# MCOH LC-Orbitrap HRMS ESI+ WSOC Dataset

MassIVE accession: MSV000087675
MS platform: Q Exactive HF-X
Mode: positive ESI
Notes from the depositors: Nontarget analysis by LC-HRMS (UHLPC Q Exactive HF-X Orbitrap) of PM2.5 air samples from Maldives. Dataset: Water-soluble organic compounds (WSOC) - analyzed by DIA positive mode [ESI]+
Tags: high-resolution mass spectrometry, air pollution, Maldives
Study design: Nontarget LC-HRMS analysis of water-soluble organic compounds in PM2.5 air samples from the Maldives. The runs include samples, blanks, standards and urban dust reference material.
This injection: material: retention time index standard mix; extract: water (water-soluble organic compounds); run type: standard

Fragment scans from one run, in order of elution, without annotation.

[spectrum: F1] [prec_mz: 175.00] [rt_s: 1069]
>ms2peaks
50.0154|11
51.0232|20
53.0389|19
55.0545|14
62.9292|38
63.0230|38
64.9273|19
65.0387|81
67.0543|14
69.0699|11
69.9923|14
70.0287|17
72.0443|12
79.0589|37
81.0772|16
83.0929|12
91.0593|21
93.0377|11
93.0740|13
95.0534|25
95.0897|13
105.0346|15
105.0458|19
105.0710|11
107.0866|11
111.0439|12
113.0344|25
118.0861|12
121.0283|52
121.0395|32
133.0283|23
135.0439|35
138.9926|50
140.9908|21
149.0232|100
163.0387|60

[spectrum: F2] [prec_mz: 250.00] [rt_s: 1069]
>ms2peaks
55.0182|2
55.0545|4
57.0701|15
59.0606|2
65.0386|3
67.0543|2
69.0699|4
69.9923|75
70.0287|30
71.0855|7
74.0600|7
81.0772|3
83.0929|3
85.1078|3
88.0816|28
91.0593|2
95.0898|4
97.1044|2
100.0790|2
102.0936|16
109.1011|2
113.0344|100
114.0378|5
116.1069|5
130.1225|2
149.0232|6
156.0402|8
182.0559|47
183.0596|3
200.0663|62
201.0701|5
226.0820|6
228.2319|81
229.2354|13
244.0925|88
245.0963|9

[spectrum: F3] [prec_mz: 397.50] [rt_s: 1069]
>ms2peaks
55.0545|23
57.0701|35
59.0606|100
65.0387|11
67.0543|21
69.0699|19
69.9924|10
70.0287|13
71.0855|23
79.0589|17
80.9551|34
81.0772|20
82.9523|12
83.0930|9
85.1078|12
89.0657|36
91.0593|18
95.0898|17
98.9874|8
105.0710|9
107.0502|19
107.9679|12
109.1011|12
113.0344|21
114.0913|12
132.0031|22
133.0858|28
149.0233|13
149.0594|9
177.1120|10
195.1226|9
227.2003|20
228.2319|26
239.1487|10
244.0925|25
284.0848|20

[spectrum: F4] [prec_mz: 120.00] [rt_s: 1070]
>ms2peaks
50.0154|11
51.0232|10
53.0025|12
53.0389|14
55.0181|6
55.0545|31
56.0497|6
58.0289|20
58.0653|47
59.0493|100
59.0731|37
60.0446|20
62.9291|17
64.9273|8
65.0387|59
67.0543|20
68.9971|7
69.0335|11
69.0699|20
69.9924|7
70.0651|6
79.0589|22
81.0772|14
91.0593|23
93.0376|7
93.0740|6
95.0533|15
95.0646|10
98.9874|22
100.0790|44
105.0459|11
105.0710|9
107.0501|6
111.0439|7
112.0993|10
118.0861|26

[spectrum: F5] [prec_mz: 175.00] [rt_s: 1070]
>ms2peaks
50.0154|10
51.0232|22
53.0388|19
55.0545|17
62.9291|25
63.0230|39
64.9273|12
65.0386|80
67.0543|15
69.0699|10
69.9923|16
70.0287|17
72.0443|12
79.0589|35
81.0771|17
83.0929|11
91.0593|21
93.0376|11
93.0740|12
95.0533|24
95.0897|15
105.0346|16
105.0458|19
105.0710|12
107.0866|11
111.0439|13
113.0344|26
118.0861|11
121.0283|57
121.0394|33
133.0282|24
135.0439|35
138.9925|30
140.9907|15
149.0232|100
163.0387|62

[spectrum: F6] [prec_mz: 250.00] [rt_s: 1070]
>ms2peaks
55.0181|2
55.0545|3
57.0701|17
65.0386|2
67.0543|2
69.0699|4
69.9923|46
70.0287|18
71.0491|2
71.0855|8
74.0599|9
81.0771|2
83.0929|3
85.1078|3
88.0816|34
91.0593|2
95.0897|3
97.1043|2
100.0789|2
102.0935|20
113.0344|57
114.0377|2
116.1069|6
130.1225|2
144.1381|2
149.0232|4
156.0401|5
182.0558|29
183.0595|2
200.0662|37
201.0701|3
226.0819|4
228.2319|100
229.2353|16
244.0924|52
245.0961|6

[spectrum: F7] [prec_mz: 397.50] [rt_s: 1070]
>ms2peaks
55.0545|25
57.0701|42
59.0605|100
65.0387|13
67.0543|23
69.0699|21
69.9923|10
70.0287|14
71.0855|23
79.0589|20
80.9551|36
81.0771|22
82.9523|12
83.0929|10
85.1078|13
89.0657|36
91.0593|21
93.0740|9
95.0897|18
98.9874|9
107.0502|21
107.9679|13
109.1011|14
113.0344|22
114.0912|13
132.0030|22
133.0857|29
149.0232|14
177.1120|10
227.2002|22
228.2319|91
229.2353|13
239.1486|10
244.0924|28
283.1747|9
284.0848|22

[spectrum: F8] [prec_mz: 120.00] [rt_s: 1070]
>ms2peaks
50.0154|11
51.0232|8
53.0025|14
53.0389|15
55.0181|6
55.0545|32
56.0497|7
58.0289|23
58.0653|52
59.0493|100
59.0731|40
60.0445|21
62.9291|20
64.9273|9
65.0386|64
67.0543|26
69.0335|10
69.0699|25
69.9923|6
70.0651|6
71.0491|6
79.0589|25
81.0771|13
91.0593|28
93.0377|8
93.0740|8
95.0533|16
95.0646|10
95.0897|6
98.9874|25
100.0789|49
105.0458|11
105.0710|10
111.0439|7
112.0993|10
118.0861|29

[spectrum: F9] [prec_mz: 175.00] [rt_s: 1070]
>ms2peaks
51.0232|21
53.0388|18
55.0545|16
62.9291|33
63.0230|36
64.9273|15
65.0386|76
67.0543|19
69.0699|10
69.9923|13
70.0287|16
72.0443|12
79.0589|33
81.0771|18
83.0929|12
91.0593|20
93.0376|11
93.0740|14
95.0533|23
95.0897|15
105.0346|14
105.0458|18
105.0709|12
107.0866|12
109.1011|11
111.0439|12
113.0344|24
118.0861|10
121.0283|55
121.0394|32
133.0282|23
135.0438|34
138.9925|34
140.9907|16
149.0231|100
163.0387|63

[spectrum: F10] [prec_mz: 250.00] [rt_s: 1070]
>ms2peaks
55.0181|3
55.0545|3
57.0701|17
59.0605|2
69.0699|4
69.9923|35
70.0287|14
71.0491|2
71.0855|7
74.0599|8
81.0771|2
83.0929|3
85.1078|4
86.0667|1
88.0816|33
89.0849|2
95.0897|2
97.1044|2
100.0789|2
102.0935|21
103.0969|1
113.0344|42
114.0378|2
116.1068|6
130.1225|3
144.1381|1
149.0231|3
156.0401|4
182.0558|21
200.0662|28
201.0701|2
226.0820|3
228.2318|100
229.2353|14
244.0924|40
245.0961|5

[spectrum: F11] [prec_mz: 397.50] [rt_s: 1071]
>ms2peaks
55.0545|20
57.0701|38
59.0605|77
65.0386|10
67.0543|18
69.0699|17
69.9923|8
70.0287|11
71.0855|19
79.0589|14
80.9551|30
81.0771|17
82.9523|10
83.0929|8
85.1078|10
89.0657|28
91.0593|16
95.0897|14
98.9874|7
107.0502|16
107.9679|9
109.1011|12
113.0344|16
114.0912|10
132.0030|17
133.0857|23
149.0232|11
149.0594|7
177.1119|9
195.1226|7
227.2002|17
228.2319|100
229.2353|15
239.1486|8
244.0924|20
284.0848|18

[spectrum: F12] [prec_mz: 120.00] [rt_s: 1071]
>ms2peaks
50.0154|8
51.0232|7
53.0025|13
53.0388|14
55.0181|6
55.0545|29
56.0497|8
58.0289|21
58.0653|40
59.0493|100
59.0731|28
60.0446|18
62.9291|15
64.9273|8
65.0386|54
67.0543|23
69.0335|11
69.0699|23
69.9923|6
71.0491|6
79.0589|21
81.0771|13
91.0593|23
93.0376|7
93.0740|6
95.0533|14
95.0645|8
95.0897|6
98.9874|21
100.0789|49
105.0458|12
105.0710|9
111.0438|6
112.0993|8
114.0912|7
118.0861|23

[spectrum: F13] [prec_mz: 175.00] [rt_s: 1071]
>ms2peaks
50.0154|11
51.0232|20
53.0388|18
55.0545|16
62.9291|40
63.0230|37
64.9273|18
65.0386|77
67.0543|20
69.0699|10
69.9923|13
70.0287|16
72.0443|13
79.0589|34
81.0771|19
83.0929|13
91.0593|20
93.0376|11
93.0740|14
95.0533|25
95.0897|16
105.0346|14
105.0458|18
105.0710|12
107.0866|12
109.1010|12
111.0439|10
113.0344|23
121.0283|54
121.0394|33
133.0282|22
135.0438|32
138.9925|33
140.9907|16
149.0232|100
163.0387|61

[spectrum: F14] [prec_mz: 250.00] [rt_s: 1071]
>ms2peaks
55.0181|2
55.0545|3
57.0701|17
67.0543|2
69.0699|4
69.9923|35
70.0287|15
71.0491|2
71.0855|7
74.0599|8
81.0772|2
83.0929|3
85.1078|4
88.0816|35
91.0593|2
95.0897|3
97.1044|2
100.0790|2
102.0936|22
109.1011|2
113.0344|46
114.0378|2
116.1069|7
130.1225|2
149.0231|3
156.0401|4
182.0558|23
183.0595|2
200.0663|30
201.0701|2
226.0818|3
228.2319|100
229.2354|15
230.2384|2
244.0924|45
245.0961|4

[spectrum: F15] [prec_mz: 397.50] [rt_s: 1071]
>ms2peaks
55.0545|24
57.0701|43
59.0606|100
65.0387|12
67.0543|22
69.0699|20
69.9924|10
70.0287|14
71.0855|23
79.0589|17
80.9551|37
81.0772|18
82.9523|12
83.0930|9
85.1078|12
89.0657|33
91.0594|20
95.0897|16
105.0710|9
107.0502|19
107.9679|11
109.1011|14
113.0344|22
114.0912|11
132.0031|22
133.0858|26
149.0232|14
177.1120|10
179.9934|11
227.2002|18
228.2319|92
229.2354|15
244.0925|26
251.0463|10
284.0849|20
363.1714|11

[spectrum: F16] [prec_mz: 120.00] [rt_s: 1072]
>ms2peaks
50.0154|8
51.0232|7
53.0025|13
53.0388|13
55.0181|6
55.0545|29
56.0497|7
58.0289|19
58.0653|35
59.0493|100
59.0731|27
60.0445|18
62.9291|15
64.9273|7
65.0386|50
67.0543|21
69.0335|10
69.0699|23
69.9923|6
70.0651|6
71.0491|6
79.0589|21
81.0771|15
91.0593|24
93.0376|6
93.0740|7
95.0533|13
95.0646|7
98.9874|19
100.0789|43
105.0458|11
105.0710|8
111.0439|7
112.0993|7
114.0912|6
118.0861|21

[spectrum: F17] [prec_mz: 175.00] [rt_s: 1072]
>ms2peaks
51.0232|21
53.0025|11
53.0388|19
55.0545|20
62.9291|32
63.0230|40
64.9273|16
65.0386|81
67.0543|23
69.0699|15
69.9923|14
70.0287|17
72.0443|12
79.0589|38
81.0771|21
83.0929|14
91.0593|25
93.0377|11
93.0740|17
95.0533|27
95.0897|16
105.0346|14
105.0458|19
105.0710|14
107.0866|13
109.1011|11
111.0439|12
113.0344|25
121.0283|53
121.0394|33
133.0282|25
135.0439|34
138.9926|31
140.9908|14
149.0232|100
163.0387|60

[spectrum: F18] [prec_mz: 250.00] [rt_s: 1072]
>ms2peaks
55.0181|3
55.0545|4
57.0701|18
65.0387|2
67.0543|5
69.0699|5
69.9923|56
70.0287|22
71.0855|8
74.0599|8
79.0589|3
81.0772|4
83.0929|3
85.1078|3
88.0816|35
91.0592|3
95.0897|5
97.1044|2
102.0935|21
107.0866|2
109.1010|3
113.0344|68
114.0378|3
116.1068|6
130.1225|2
149.0232|5
156.0401|6
182.0558|33
183.0594|2
200.0662|44
201.0704|3
226.0818|5
228.2319|100
229.2354|14
244.0924|65
245.0961|6

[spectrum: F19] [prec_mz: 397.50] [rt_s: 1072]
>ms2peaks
55.0545|22
57.0701|38
59.0606|100
65.0387|12
67.0543|19
69.0699|19
69.9924|10
70.0288|14
71.0855|21
79.0590|16
80.9551|33
81.0772|19
82.9523|12
85.1079|11
89.0657|31
91.0594|19
95.0898|16
98.9875|9
107.0503|18
107.9679|12
109.1011|13
113.0345|21
114.0913|11
132.0031|21
133.0858|24
136.0215|11
149.0233|13
149.0595|9
177.1121|9
179.9935|38
227.2003|14
228.2320|45
244.0925|24
251.0464|10
284.0849|19
363.1715|12

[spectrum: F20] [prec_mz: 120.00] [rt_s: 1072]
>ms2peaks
50.0154|11
51.0232|8
53.0025|13
53.0388|12
55.0181|8
55.0545|30
56.0497|7
58.0289|19
58.0653|37
59.0493|100
59.0731|29
60.0445|17
62.9291|13
64.9273|5
65.0386|55
67.0543|27
69.0335|11
69.0699|23
69.9923|6
71.0491|7
79.0589|25
81.0771|17
91.0593|29
93.0376|7
93.0740|8
95.0533|14
95.0645|7
95.0897|6
98.9874|20
100.0789|45
105.0458|11
105.0710|10
111.0439|7
112.0993|8
114.0913|6
118.0861|21

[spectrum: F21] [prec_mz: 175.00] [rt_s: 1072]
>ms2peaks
51.0232|21
53.0388|20
55.0545|21
62.9291|32
63.0230|36
64.9273|13
65.0386|83
67.0543|26
69.0699|16
69.9923|15
70.0287|17
72.0443|13
79.0589|44
81.0771|26
83.0929|15
91.0593|27
93.0376|12
93.0740|22
95.0533|24
95.0897|22
105.0346|17
105.0458|20
105.0710|17
107.0866|16
109.1011|13
111.0439|12
113.0344|24
119.0854|12
121.0283|53
121.0394|31
133.0282|24
135.0438|33
138.9926|46
140.9907|23
149.0232|100
163.0387|59

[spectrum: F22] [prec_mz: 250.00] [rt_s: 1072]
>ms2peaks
53.0388|4
55.0545|7
57.0701|17
65.0386|5
67.0543|12
69.0699|6
69.9923|86
70.0287|34
71.0855|8
74.0599|9
77.0408|4
79.0589|6
81.0771|13
83.0929|4
88.0816|35
91.0593|6
93.0740|4
95.0897|10
102.0936|19
109.1010|7
113.0344|99
114.0378|4
116.1068|7
121.1010|5
123.1168|4
135.1166|5
149.0231|7
156.0401|9
182.0558|52
200.0662|64
201.0702|4
226.0817|7
228.2319|100
229.2354|15
244.0924|100
245.0962|10

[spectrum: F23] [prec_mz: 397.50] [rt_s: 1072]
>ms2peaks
55.0545|20
57.0701|31
59.0606|100
65.0387|12
67.0543|17
69.0699|16
69.9924|9
70.0287|11
71.0855|18
79.0589|15
80.9551|30
81.0772|16
82.9523|9
85.1078|10
89.0657|27
91.0593|16
95.0534|9
95.0897|14
107.0502|18
107.9679|10
109.0106|13
109.1011|11
113.0344|18
114.0912|10
132.0030|19
133.0858|22
136.0214|25
149.0233|13
179.9934|82
227.2002|9
228.2319|19
239.1486|9
244.0925|24
251.0463|10
284.0849|19
363.1715|10

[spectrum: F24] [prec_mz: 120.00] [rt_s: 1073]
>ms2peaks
50.0154|13
51.0232|11
53.0025|15
53.0389|16
55.0181|8
55.0545|35
56.0497|7
58.0289|23
58.0653|41
59.0493|100
59.0731|31
60.0446|18
62.9292|18
64.9273|8
65.0387|59
67.0543|33
69.0335|10
69.0699|25
69.9924|6
71.0491|7
79.0589|27
81.0771|20
91.0593|34
93.0377|6
93.0740|10
95.0534|15
95.0645|9
95.0898|9
98.9875|21
100.0790|47
105.0459|14
105.0710|13
111.0440|7
112.0993|8
114.0912|6
118.0861|22

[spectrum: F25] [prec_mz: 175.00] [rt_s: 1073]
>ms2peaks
51.0232|24
53.0389|22
55.0545|25
62.9292|25
63.0230|39
65.0386|91
67.0543|31
69.0699|23
69.9923|14
70.0287|19
72.0443|14
79.0589|46
81.0772|33
83.0929|17
91.0593|33
93.0740|27
95.0533|28
95.0897|30
105.0346|15
105.0458|22
105.0710|21
107.0866|20
109.1011|15
113.0344|29
119.0854|15
121.0283|56
121.0394|35
121.1011|15
131.0854|14
133.0282|24
135.0439|34
136.0214|13
138.9926|33
140.9907|15
149.0232|100
163.0387|60

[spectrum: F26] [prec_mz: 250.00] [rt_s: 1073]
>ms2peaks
53.0389|5
55.0545|8
57.0701|14
65.0386|6
67.0543|16
69.0699|5
69.9923|79
70.0287|30
71.0855|6
74.0600|5
77.0408|4
79.0589|8
81.0772|15
83.0929|4
88.0816|24
91.0593|7
93.0741|5
95.0898|14
102.0936|15
107.0867|5
109.1011|8
113.0344|100
116.1069|4
121.1011|6
123.1168|5
135.1167|4
149.0232|7
156.0402|7
182.0559|51
200.0663|64
201.0703|4
226.0821|7
228.2320|68
229.2353|10
244.0925|97
245.0963|10

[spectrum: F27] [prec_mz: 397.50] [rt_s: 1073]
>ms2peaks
55.0545|15
57.0701|21
59.0606|80
65.0387|8
67.0543|12
69.0699|12
69.9924|7
70.0288|9
71.0855|14
77.0409|6
79.0590|10
80.9551|22
81.0772|12
82.9523|8
85.1079|8
89.0657|20
91.0594|13
95.0898|10
107.0502|13
107.9680|7
109.0106|14
109.1011|9
113.0344|15
114.0913|7
132.0031|14
133.0858|16
136.0215|28
149.0233|10
177.1120|6
179.9935|100
180.9973|8
181.9892|9
228.2320|9
244.0925|20
251.0464|8
284.0850|15

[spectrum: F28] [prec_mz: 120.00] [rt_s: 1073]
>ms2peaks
50.0154|12
51.0232|10
53.0025|14
53.0389|16
55.0181|9
55.0545|36
56.0497|7
58.0289|23
58.0653|44
59.0493|100
59.0731|37
60.0446|18
62.9292|23
64.9273|10
65.0387|70
67.0543|32
69.0335|11
69.0699|25
71.0491|7
79.0589|29
81.0772|19
91.0593|37
93.0377|7
93.0740|11
95.0533|17
95.0646|9
95.0897|7
98.9875|28
100.0790|48
105.0458|15
105.0710|13
107.0502|7
111.0440|7
112.0994|8
114.0913|7
118.0862|26

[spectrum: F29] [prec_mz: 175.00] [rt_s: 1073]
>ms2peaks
51.0232|20
53.0388|19
55.0545|21
62.9291|46
63.0230|37
64.9273|22
65.0386|83
67.0543|28
69.0699|21
69.9923|13
70.0287|16
79.0589|47
81.0771|30
83.0929|17
91.0593|34
93.0740|24
95.0533|25
95.0897|24
105.0346|16
105.0458|22
105.0710|18
107.0866|19
113.0344|28
115.0541|14
119.0854|15
121.0283|53
121.0394|33
121.1010|14
131.0854|14
133.0282|24
135.0438|33
136.0214|14
138.9926|46
140.9907|21
149.0232|100
163.0387|63

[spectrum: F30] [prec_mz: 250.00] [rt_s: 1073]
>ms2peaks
55.0545|8
57.0701|10
65.0387|5
67.0543|15
69.0699|4
69.9923|78
70.0287|32
71.0855|5
74.0600|5
77.0408|4
79.0589|9
81.0772|13
83.0929|4
88.0816|17
91.0593|7
93.0740|4
95.0897|11
102.0936|10
107.0866|4
109.1011|8
113.0344|100
114.0378|5
121.1011|5
123.1167|4
135.1165|5
149.0232|6
156.0401|8
182.0558|49
183.0596|4
200.0663|63
201.0701|5
226.0819|7
228.2319|49
229.2354|8
244.0925|99
245.0963|9

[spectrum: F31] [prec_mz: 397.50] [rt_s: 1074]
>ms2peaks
53.0388|6
55.0545|13
57.0701|20
59.0605|73
65.0386|9
67.0543|12
69.0699|10
69.9923|5
70.0287|8
71.0855|13
79.0589|10
80.9551|19
81.0772|12
82.9523|6
85.1078|7
89.0657|17
91.0594|11
95.0533|7
95.0897|10
107.0502|11
107.9679|7
109.0105|15
109.1011|8
113.0344|13
114.0912|7
132.0030|12
133.0857|14
136.0214|31
149.0232|8
149.0595|6
179.9934|100
180.9972|8
181.9892|9
239.1486|5
244.0924|16
284.0848|13

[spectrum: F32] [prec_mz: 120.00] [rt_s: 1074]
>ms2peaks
50.0154|12
51.0232|10
53.0025|13
53.0389|16
55.0181|6
55.0545|35
56.0497|8
58.0290|20
58.0653|41
59.0493|100
59.0731|31
60.0445|18
62.9292|14
65.0386|62
67.0543|25
69.0335|9
69.0699|22
69.9924|7
71.0491|8
79.0589|24
81.0771|16
91.0593|32
93.0377|8
93.0740|8
95.0533|15
95.0646|8
95.0897|6
98.9874|25
100.0790|40
105.0459|13
105.0710|11
107.0502|8
111.0440|6
112.0993|7
114.9612|7
118.0861|22

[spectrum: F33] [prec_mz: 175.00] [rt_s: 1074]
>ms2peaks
51.0232|23
53.0389|22
55.0545|22
62.9292|54
63.0230|38
64.9273|24
65.0387|89
67.0543|23
69.0699|18
69.9923|14
70.0287|17
79.0589|48
81.0772|28
83.0929|17
91.0593|30
93.0740|24
95.0534|29
95.0897|25
105.0346|16
105.0458|22
105.0710|17
107.0866|17
109.1011|13
113.0344|26
115.0541|14
119.0854|13
121.0283|55
121.0395|36
131.0854|14
133.0282|22
135.0439|35
136.0215|14
138.9926|52
140.9908|24
149.0232|100
163.0387|64

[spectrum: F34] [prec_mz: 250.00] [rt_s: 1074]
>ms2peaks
55.0545|6
57.0701|8
65.0386|5
67.0543|11
69.0699|4
69.9923|73
70.0287|29
71.0855|4
74.0600|3
77.0408|3
79.0589|7
81.0771|11
83.0929|3
88.0816|13
91.0593|6
93.0740|4
95.0897|9
102.0935|7
107.0866|3
109.1011|7
113.0344|100
114.0378|4
121.1011|5
123.1167|4
135.1167|4
149.0232|6
156.0401|8
182.0558|50
183.0595|4
200.0663|64
201.0701|5
226.0819|7
228.2319|39
229.2353|6
244.0924|99
245.0960|9

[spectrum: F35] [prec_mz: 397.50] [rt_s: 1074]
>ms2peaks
55.0545|13
57.0701|18
59.0606|70
65.0387|8
67.0543|12
69.0699|10
69.9924|6
70.0287|8
71.0855|12
77.0408|6
79.0589|10
80.9551|20
81.0772|11
82.9523|6
83.0929|5
85.1078|7
89.0657|16
91.0594|11
95.0533|6
95.0897|9
107.0502|12
107.9679|7
109.0106|15
109.1011|8
113.0344|12
114.0913|7
132.0031|12
133.0858|14
136.0214|30
149.0233|8
179.9934|100
180.9972|8
181.9892|8
239.1486|5
244.0925|17
284.0848|13

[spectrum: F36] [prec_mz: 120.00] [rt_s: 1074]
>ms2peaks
50.0154|12
51.0232|10
53.0025|12
53.0389|13
55.0181|6
55.0545|29
56.0497|7
58.0289|20
58.0653|36
59.0493|100
59.0731|27
60.0446|18
62.9292|14
64.9273|6
65.0387|52
67.0543|26
69.0335|8
69.0699|23
69.9923|6
79.0589|25
81.0772|14
91.0593|29
93.0377|6
93.0740|8
95.0533|14
95.0646|8
95.0897|6
98.9874|26
100.0790|38
105.0458|12
105.0710|11
111.0439|6
112.0994|7
114.0912|5
114.9612|8
118.0861|20

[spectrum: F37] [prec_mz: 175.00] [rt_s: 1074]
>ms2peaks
51.0232|20
53.0389|21
55.0545|20
62.9292|44
63.0230|32
64.9273|21
65.0387|85
67.0543|21
69.0699|20
69.9924|14
70.0287|16
79.0589|48
81.0772|28
83.0930|16
91.0593|30
93.0740|23
95.0534|27
95.0897|22
105.0346|16
105.0459|22
105.0710|18
107.0867|17
109.1011|13
113.0344|26
115.0541|13
121.0283|53
121.0395|31
121.1010|12
131.0854|12
133.0283|22
135.0439|32
136.0215|14
138.9926|61
140.9908|28
149.0232|100
163.0387|60

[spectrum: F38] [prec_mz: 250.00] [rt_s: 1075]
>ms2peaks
53.0389|3
55.0545|5
57.0701|6
65.0387|4
67.0543|11
69.0699|3
69.9923|80
70.0287|31
71.0855|3
79.0589|7
81.0772|9
83.0930|3
88.0816|9
91.0593|5
93.0740|3
95.0897|8
102.0936|5
107.0866|3
109.1011|6
113.0344|100
114.0378|4
121.1010|4
123.1168|3
135.1166|3
149.0232|7
149.1324|2
156.0402|8
182.0559|48
183.0596|3
200.0663|65
201.0699|5
226.0819|7
228.2320|27
229.2354|4
244.0925|97
245.0963|9

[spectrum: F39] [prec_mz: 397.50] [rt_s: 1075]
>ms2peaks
55.0545|14
57.0701|22
59.0606|82
65.0387|10
67.0543|13
69.0699|12
69.9924|6
70.0287|8
71.0855|14
79.0589|10
80.9551|22
81.0772|13
82.9523|7
85.1079|7
89.0657|21
91.0594|12
95.0534|6
95.0898|10
107.0503|13
107.9679|8
109.0106|15
109.1011|8
113.0344|14
114.0913|7
132.0031|12
133.0858|16
136.0215|28
149.0233|10
149.0595|6
177.1120|6
179.9934|100
180.9972|9
181.9892|9
193.0130|6
244.0925|18
284.0849|13

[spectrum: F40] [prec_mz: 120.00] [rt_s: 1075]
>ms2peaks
50.0154|9
51.0232|10
53.0025|13
53.0389|13
55.0181|6
55.0545|30
56.0497|5
58.0289|17
58.0653|37
59.0493|100
59.0731|28
60.0446|17
62.9291|13
64.9273|7
65.0387|51
67.0543|22
69.0335|10
69.0699|21
69.9923|6
71.0491|6
79.0589|20
81.0772|15
91.0593|27
93.0377|7
93.0740|8
95.0533|14
95.0646|7
98.9874|23
100.0790|35
105.0459|11
105.0710|9
107.0502|6
112.0994|7
114.0913|6
114.9612|8
118.0861|20
